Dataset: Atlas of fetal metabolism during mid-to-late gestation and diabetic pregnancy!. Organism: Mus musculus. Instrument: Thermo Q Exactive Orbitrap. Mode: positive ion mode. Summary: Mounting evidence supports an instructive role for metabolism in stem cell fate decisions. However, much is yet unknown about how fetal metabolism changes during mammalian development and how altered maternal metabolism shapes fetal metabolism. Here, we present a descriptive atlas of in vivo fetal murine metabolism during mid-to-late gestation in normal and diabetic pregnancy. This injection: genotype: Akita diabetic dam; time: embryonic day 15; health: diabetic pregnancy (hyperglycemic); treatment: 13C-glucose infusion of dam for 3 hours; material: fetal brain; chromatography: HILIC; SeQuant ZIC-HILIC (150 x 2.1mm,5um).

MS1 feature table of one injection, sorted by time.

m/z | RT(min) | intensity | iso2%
887.976 | 9.67 | 1.3e4 | -
151.086 | 9.67 | 1.0e4 | -
283.018 | 9.73 | 1.8e5 | -
277.102 | 9.73 | 1.7e5 | -
621.693 | 9.73 | 6.8e4 | -
551.951 | 9.73 | 4.6e4 | -
744.080 | 9.73 | 4.4e4 | -
262.138 | 9.73 | 4.4e4 | -
462.193 | 9.73 | 3.5e4 | -
503.102 | 9.73 | 3.0e4 | -
320.108 | 9.73 | 2.5e4 | -
286.028 | 9.73 | 2.2e4 | -
289.038 | 9.73 | 1.7e4 | -
305.000 | 9.73 | 1.7e4 | -
290.145 | 9.78 | 9.1e4 | -
265.055 | 9.78 | 5.3e4 | -
621.067 | 9.78 | 4.3e4 | -
221.149 | 9.78 | 3.2e4 | -
993.503 | 9.78 | 1.9e4 | -
360.149 | 9.78 | 1.5e4 | -
828.757 | 9.78 | 1.5e4 | -
176.141 | 9.78 | 1.4e4 | -
117.066 | 9.78 | 1.1e4 | -
993.904 | 9.78 | 1.0e4 | -
384.220 | 9.78 | 8.8e3 | -
141.091 | 9.78 | 8.3e3 | -
488.163 | 9.84 | 1.5e5 | -
276.155 | 9.84 | 9.7e4 | -
114.091 | 9.84 | 9.2e4 | -
263.087 | 9.84 | 8.5e4 | -
304.161 | 9.84 | 8.1e4 | -
228.195 | 9.84 | 6.3e4 | -
812.091 | 9.84 | 4.8e4 | -
565.126 | 9.84 | 4.4e4 | -
587.108 | 9.84 | 4.0e4 | -
834.067 | 9.84 | 3.6e4 | -
386.231 | 9.84 | 3.4e4 | -
245.077 | 9.84 | 2.1e4 | -
451.166 | 9.84 | 2.1e4 | -
257.168 | 9.84 | 1.8e4 | -
174.127 | 9.84 | 9.9e3 | -
336.139 | 9.89 | 2.1e5 | -
350.155 | 9.89 | 2.1e5 | -
287.087 | 9.89 | 1.5e5 | -
516.184 | 9.89 | 1.4e5 | -
626.213 | 9.89 | 1.4e5 | -
647.143 | 9.89 | 1.4e5 | -
70.129 | 9.89 | 1.3e5 | -
212.010 | 9.89 | 1.2e5 | -
322.123 | 9.89 | 7.9e4 | -
424.155 | 9.89 | 7.7e4 | -
446.116 | 9.89 | 6.0e4 | -
240.142 | 9.89 | 5.7e4 | -
547.163 | 9.89 | 5.2e4 | -
158.044 | 9.89 | 5.1e4 | -
349.061 | 9.89 | 4.7e4 | -
612.179 | 9.89 | 3.6e4 | -
394.144 | 9.89 | 3.4e4 | -
447.037 | 9.89 | 3.0e4 | -
655.168 | 9.89 | 3.0e4 | -
269.076 | 9.89 | 2.6e4 | -
241.081 | 9.89 | 2.4e4 | -
452.150 | 9.89 | 2.4e4 | -
175.205 | 9.89 | 2.3e4 | -
76.274 | 9.89 | 2.2e4 | -
621.944 | 9.89 | 1.9e4 | -
243.137 | 9.89 | 1.7e4 | -
224.128 | 9.89 | 1.5e4 | -
288.978 | 9.89 | 1.3e4 | -
165.067 | 9.89 | 1.1e4 | -
415.210 | 9.89 | 1.1e4 | -
152.128 | 9.89 | 1.0e4 | -
290.097 | 9.95 | 1.6e5 | -
404.024 | 9.95 | 1.3e5 | -
192.050 | 9.95 | 9.1e4 | -
187.000 | 9.95 | 5.1e4 | -
340.079 | 9.95 | 2.3e4 | -
141.113 | 9.95 | 2.3e4 | -
204.027 | 9.95 | 2.3e4 | -
175.119 | 9.95 | 1.6e4 | -
565.210 | 9.95 | 1.3e4 | -
186.112 | 9.95 | 9.6e3 | -
366.149 | 10.00 | 1.7e5 | -
554.140 | 10.00 | 4.1e4 | -
231.037 | 10.00 | 2.7e4 | -
395.085 | 10.00 | 1.7e4 | -
291.082 | 10.05 | 7.7e4 | -
612.766 | 10.05 | 5.0e4 | -
917.247 | 10.05 | 4.6e4 | -
382.199 | 10.05 | 4.6e4 | -
212.050 | 10.05 | 2.6e4 | -
313.063 | 10.05 | 2.4e4 | -
330.201 | 10.05 | 1.2e4 | -
282.221 | 10.05 | 1.2e4 | -
306.180 | 10.05 | 1.1e4 | -
317.153 | 10.05 | 7.7e3 | -
669.077 | 10.11 | 1.7e5 | 54
238.037 | 10.11 | 1.2e5 | -
213.094 | 10.11 | 8.2e4 | -
930.223 | 10.11 | 7.4e4 | -
74.097 | 10.11 | 5.3e4 | -
147.112 | 10.11 | 5.2e4 | -
276.195 | 10.11 | 4.8e4 | -
399.143 | 10.11 | 4.7e4 | -
146.165 | 10.11 | 4.2e4 | -
828.255 | 10.11 | 4.1e4 | -
484.115 | 10.11 | 3.7e4 | -
212.078 | 10.11 | 3.3e4 | -
153.288 | 10.11 | 2.8e4 | -
70.570 | 10.11 | 2.8e4 | -
84.044 | 10.11 | 1.8e4 | -
632.131 | 10.11 | 1.6e4 | -
171.088 | 10.11 | 1.3e4 | -
156.056 | 10.11 | 1.2e4 | -
118.120 | 10.11 | 1.2e4 | -
394.188 | 10.11 | 1.2e4 | -
284.052 | 10.11 | 1.1e4 | -
370.233 | 10.11 | 9.8e3 | -
537.097 | 10.17 | 1.2e5 | -
250.050 | 10.17 | 1.2e5 | -
613.177 | 10.17 | 8.3e4 | -
919.233 | 10.17 | 8.3e4 | -
651.111 | 10.17 | 5.8e4 | -
613.323 | 10.17 | 5.6e4 | -
307.140 | 10.17 | 4.5e4 | -
824.245 | 10.17 | 4.3e4 | -
257.149 | 10.17 | 3.8e4 | -
307.068 | 10.17 | 3.8e4 | -
612.980 | 10.17 | 3.3e4 | -
212.117 | 10.17 | 3.2e4 | -
968.221 | 10.17 | 2.9e4 | -
979.210 | 10.17 | 2.6e4 | -
624.143 | 10.17 | 2.6e4 | -
89.108 | 10.17 | 2.4e4 | -
754.176 | 10.17 | 2.2e4 | -
942.212 | 10.17 | 1.5e4 | -
439.210 | 10.17 | 1.3e4 | -
150.058 | 10.17 | 1.1e4 | -
212.013 | 10.22 | 1.7e5 | -
212.128 | 10.22 | 1.4e5 | -
355.018 | 10.22 | 8.2e4 | -
590.088 | 10.22 | 8.0e4 | -
277.102 | 10.22 | 7.3e4 | -
746.096 | 10.22 | 5.8e4 | -
556.136 | 10.22 | 4.5e4 | -
372.044 | 10.22 | 3.9e4 | -
657.122 | 10.22 | 3.7e4 | -
613.004 | 10.22 | 2.3e4 | -
203.072 | 10.22 | 2.0e4 | -
104.082 | 10.22 | 1.9e4 | -
278.572 | 10.22 | 1.8e4 | -
365.206 | 10.22 | 1.6e4 | -
315.185 | 10.22 | 1.6e4 | -
203.116 | 10.22 | 1.2e4 | -
118.100 | 10.22 | 1.0e4 | -
92.071 | 10.22 | 9.3e3 | -
104.135 | 10.27 | 2.2e5 | -
612.126 | 10.27 | 8.3e4 | -
188.115 | 10.27 | 7.2e4 | -
301.151 | 10.27 | 6.1e4 | -
375.222 | 10.27 | 5.1e4 | -
206.152 | 10.27 | 2.9e4 | -
171.137 | 10.27 | 1.7e4 | -
218.149 | 10.27 | 1.5e4 | -
184.047 | 10.27 | 1.3e4 | -
118.072 | 10.27 | 1.1e4 | -
273.147 | 10.33 | 1.4e5 | -
733.106 | 10.33 | 8.5e4 | -
245.076 | 10.33 | 4.9e4 | -
300.191 | 10.33 | 3.3e4 | -
104.102 | 10.33 | 3.2e4 | -
388.108 | 10.33 | 2.8e4 | -
204.147 | 10.33 | 2.5e4 | -
148.096 | 10.33 | 2.5e4 | -
775.209 | 10.33 | 2.3e4 | -
203.120 | 10.33 | 1.8e4 | -
755.090 | 10.33 | 1.7e4 | -
735.102 | 10.33 | 1.6e4 | -
104.059 | 10.33 | 1.5e4 | -
104.088 | 10.33 | 1.4e4 | -
749.077 | 10.33 | 1.3e4 | -
306.092 | 10.33 | 1.1e4 | -
148.114 | 10.33 | 1.1e4 | -
182.084 | 10.33 | 8.9e3 | -
711.124 | 10.38 | 2.0e5 | 18
249.071 | 10.38 | 4.8e4 | -
285.069 | 10.38 | 1.7e4 | -
309.128 | 10.38 | 1.6e4 | -
271.053 | 10.38 | 1.1e4 | -
168.989 | 10.38 | 1.1e4 | -
104.135 | 10.44 | 2.4e5 | -
104.111 | 10.44 | 1.6e5 | -
104.110 | 10.44 | 1.4e5 | -
248.076 | 10.44 | 9.0e4 | -
104.112 | 10.44 | 5.9e4 | -
104.117 | 10.44 | 5.6e4 | -
397.101 | 10.44 | 3.6e4 | -
137.983 | 10.44 | 3.4e4 | -
340.027 | 10.44 | 1.2e4 | -
224.978 | 10.44 | 1.0e4 | -
218.974 | 10.44 | 8.8e3 | -
202.997 | 10.44 | 8.6e3 | -
104.080 | 10.49 | 2.4e5 | -
104.120 | 10.49 | 2.2e5 | 11
104.094 | 10.49 | 1.0e5 | -
142.938 | 10.49 | 8.6e4 | -
104.092 | 10.49 | 6.0e4 | -
104.100 | 10.49 | 3.9e4 | -
176.961 | 10.49 | 2.3e4 | -
164.920 | 10.49 | 2.1e4 | -
338.029 | 10.49 | 2.1e4 | -
198.943 | 10.49 | 1.5e4 | -
183.965 | 10.49 | 1.5e4 | -
244.023 | 10.49 | 1.3e4 | -
277.031 | 10.49 | 8.2e3 | -
354.025 | 10.49 | 7.4e3 | -
81.045 | 10.49 | 7.1e3 | -
104.122 | 10.55 | 5.5e4 | -
621.943 | 10.55 | 1.2e4 | -
294.057 | 10.55 | 7.7e3 | -
444.030 | 10.60 | 2.0e5 | 4
117.102 | 10.60 | 3.4e4 | -
524.954 | 10.60 | 1.4e4 | -
529.984 | 10.60 | 1.1e4 | -
270.180 | 10.60 | 1.1e4 | -
422.034 | 10.60 | 8.5e3 | -
484.974 | 10.67 | 1.1e5 | -
547.970 | 10.67 | 8.8e4 | 17
506.957 | 10.67 | 7.1e4 | -
523.970 | 10.67 | 5.5e4 | -
265.111 | 10.67 | 5.0e4 | -
466.012 | 10.67 | 2.8e4 | -
506.942 | 10.67 | 2.6e4 | -
564.997 | 10.67 | 2.3e4 | -
563.948 | 10.67 | 1.6e4 | -
264.053 | 10.67 | 1.1e4 | -
310.008 | 10.67 | 1.1e4 | -
604.919 | 10.67 | 9.8e3 | -
541.980 | 10.67 | 9.2e3 | -
561.967 | 10.67 | 8.1e3 | -
211.064 | 10.73 | 1.4e5 | -
212.068 | 10.73 | 1.3e5 | 9
256.029 | 10.73 | 5.0e4 | -
296.097 | 10.73 | 4.9e4 | -
298.059 | 10.73 | 4.2e4 | -
407.042 | 10.73 | 3.9e4 | -
193.034 | 10.73 | 3.8e4 | -
205.129 | 10.73 | 3.1e4 | -
299.062 | 10.73 | 3.1e4 | -
224.076 | 10.73 | 2.7e4 | -
147.029 | 10.73 | 2.6e4 | -
409.049 | 10.73 | 2.2e4 | -
408.045 | 10.73 | 2.1e4 | -
274.040 | 10.73 | 2.0e4 | -
528.940 | 10.73 | 1.8e4 | -
298.103 | 10.73 | 1.6e4 | -
238.092 | 10.73 | 1.4e4 | -
194.037 | 10.73 | 1.3e4 | -
569.952 | 10.73 | 1.2e4 | -
426.103 | 10.73 | 1.1e4 | -
175.023 | 10.73 | 1.1e4 | -
313.033 | 10.73 | 1.1e4 | -
363.139 | 10.73 | 1.1e4 | -
354.006 | 10.73 | 9.3e3 | -
252.971 | 10.73 | 9.0e3 | -
272.007 | 10.73 | 6.3e3 | -
230.990 | 10.78 | 1.7e5 | 24
297.056 | 10.78 | 1.1e5 | -
264.071 | 10.78 | 5.6e4 | -
606.083 | 10.78 | 4.6e4 | 25
368.040 | 10.78 | 3.9e4 | -
286.053 | 10.78 | 2.8e4 | -
278.011 | 10.78 | 2.7e4 | -
385.066 | 10.78 | 1.7e4 | -
299.053 | 10.78 | 1.6e4 | -
257.033 | 10.78 | 1.5e4 | -
256.042 | 10.78 | 1.2e4 | -
258.036 | 10.78 | 1.2e4 | -
236.998 | 10.84 | 5.4e4 | 29
356.057 | 10.84 | 1.1e4 | -
218.149 | 10.84 | 1.0e4 | -
390.022 | 10.84 | 9.8e3 | -
243.025 | 10.84 | 8.5e3 | -
258.979 | 10.84 | 8.5e3 | -
104.067 | 10.84 | 6.1e3 | -
406.144 | 10.90 | 6.4e4 | -
362.984 | 10.90 | 5.4e4 | 15
347.022 | 10.90 | 2.2e4 | -
344.012 | 10.90 | 1.9e4 | -
330.072 | 10.90 | 1.0e4 | -
299.993 | 10.90 | 9.0e3 | -
440.961 | 10.90 | 8.7e3 | -
218.138 | 10.90 | 7.5e3 | -
326.002 | 10.90 | 6.9e3 | -
187.096 | 10.90 | 6.0e3 | -
249.196 | 10.90 | 5.9e3 | -
341.002 | 10.95 | 1.4e5 | 13
322.992 | 10.95 | 4.9e4 | -
250.037 | 10.95 | 4.5e4 | -
189.090 | 10.95 | 3.0e4 | -
189.189 | 10.95 | 2.7e4 | -
212.114 | 10.95 | 1.9e4 | -
384.966 | 10.95 | 1.8e4 | -
189.167 | 10.95 | 1.3e4 | -
400.969 | 10.95 | 9.1e3 | -
233.149 | 10.95 | 7.6e3 | -
201.159 | 10.95 | 6.4e3 | -
160.133 | 10.95 | 6.2e3 | -
152.070 | 10.95 | 6.1e3 | -
251.054 | 10.95 | 6.1e3 | -
131.107 | 10.95 | 5.3e3 | -
212.175 | 11.01 | 1.1e5 | -
483.990 | 11.01 | 9.4e4 | -
298.186 | 11.01 | 5.9e4 | -
257.152 | 11.01 | 2.9e4 | -
103.087 | 11.01 | 2.6e4 | -
505.957 | 11.01 | 2.4e4 | -
243.137 | 11.01 | 2.1e4 | -
190.157 | 11.01 | 1.7e4 | -
539.162 | 11.01 | 1.6e4 | -
527.032 | 11.01 | 1.3e4 | -
527.940 | 11.01 | 1.2e4 | -
522.987 | 11.01 | 1.2e4 | -
198.123 | 11.01 | 7.8e3 | -
229.199 | 11.01 | 7.6e3 | -
219.133 | 11.01 | 7.2e3 | -
192.167 | 11.01 | 7.2e3 | -
272.019 | 11.01 | 6.3e3 | -
161.092 | 11.01 | 5.8e3 | -
173.136 | 11.01 | 5.6e3 | -
306.092 | 11.06 | 2.2e5 | -
306.075 | 11.06 | 1.8e5 | -
328.074 | 11.06 | 1.1e5 | -
175.144 | 11.06 | 4.9e4 | -
189.130 | 11.06 | 2.4e4 | -
344.048 | 11.06 | 2.3e4 | -
372.034 | 11.06 | 2.2e4 | -
328.057 | 11.06 | 2.2e4 | -
263.086 | 11.06 | 1.6e4 | -
546.985 | 11.06 | 1.3e4 | -
189.123 | 11.06 | 8.6e3 | -
189.171 | 11.06 | 8.1e3 | -
464.080 | 11.12 | 1.3e5 | 21
112.087 | 11.12 | 7.9e4 | -
212.131 | 11.12 | 4.7e4 | -
133.091 | 11.12 | 2.1e4 | -
486.062 | 11.12 | 2.1e4 | -
387.139 | 11.12 | 9.9e3 | -
116.103 | 11.12 | 9.0e3 | -
213.122 | 11.12 | 7.8e3 | -
185.990 | 11.12 | 7.3e3 | -
342.169 | 11.12 | 6.4e3 | -
146.117 | 11.12 | 6.0e3 | -
128.107 | 11.12 | 5.8e3 | -
424.101 | 11.18 | 6.7e4 | -
133.080 | 11.18 | 4.9e4 | -
133.137 | 11.18 | 4.1e4 | -
344.184 | 11.18 | 3.8e4 | -
133.113 | 11.18 | 2.9e4 | -
133.103 | 11.18 | 2.3e4 | -
133.076 | 11.18 | 9.2e3 | -
240.924 | 11.18 | 8.6e3 | -
99.056 | 11.18 | 8.5e3 | -
206.055 | 11.18 | 7.4e3 | -
177.086 | 11.18 | 7.3e3 | -
421.320 | 11.18 | 5.3e3 | -
155.079 | 11.23 | 4.4e4 | -
163.107 | 11.23 | 2.6e4 | -
177.061 | 11.23 | 1.5e4 | -
446.083 | 11.23 | 1.4e4 | -
70.066 | 11.23 | 1.3e4 | -
118.052 | 11.23 | 1.1e4 | -
240.170 | 11.23 | 8.2e3 | -
185.117 | 11.23 | 6.5e3 | -
299.305 | 11.23 | 6.3e3 | -
133.056 | 11.29 | 5.5e4 | -
340.018 | 11.29 | 9.9e3 | -
140.021 | 11.29 | 6.7e3 | -
354.284 | 11.29 | 6.4e3 | -
253.179 | 11.29 | 6.0e3 | -
551.952 | 11.29 | 6.0e3 | -
167.106 | 11.29 | 5.8e3 | -
245.149 | 11.29 | 5.8e3 | -
235.164 | 11.35 | 1.0e4 | -
354.035 | 11.35 | 8.9e3 | -
142.948 | 11.41 | 7.7e4 | -
100.112 | 11.41 | 6.8e4 | -
212.069 | 11.41 | 1.2e4 | -
332.053 | 11.41 | 1.0e4 | -
165.070 | 11.41 | 6.7e3 | -
220.182 | 11.41 | 5.7e3 | -
201.159 | 11.41 | 4.6e3 | -
369.249 | 11.47 | 1.7e5 | -
185.128 | 11.47 | 9.6e4 | -
179.128 | 11.47 | 8.5e4 | -
358.029 | 11.47 | 5.9e4 | -
406.145 | 11.47 | 1.2e4 | -
118.052 | 11.47 | 1.1e4 | -
274.175 | 11.47 | 9.2e3 | -
180.102 | 11.47 | 6.3e3 | -
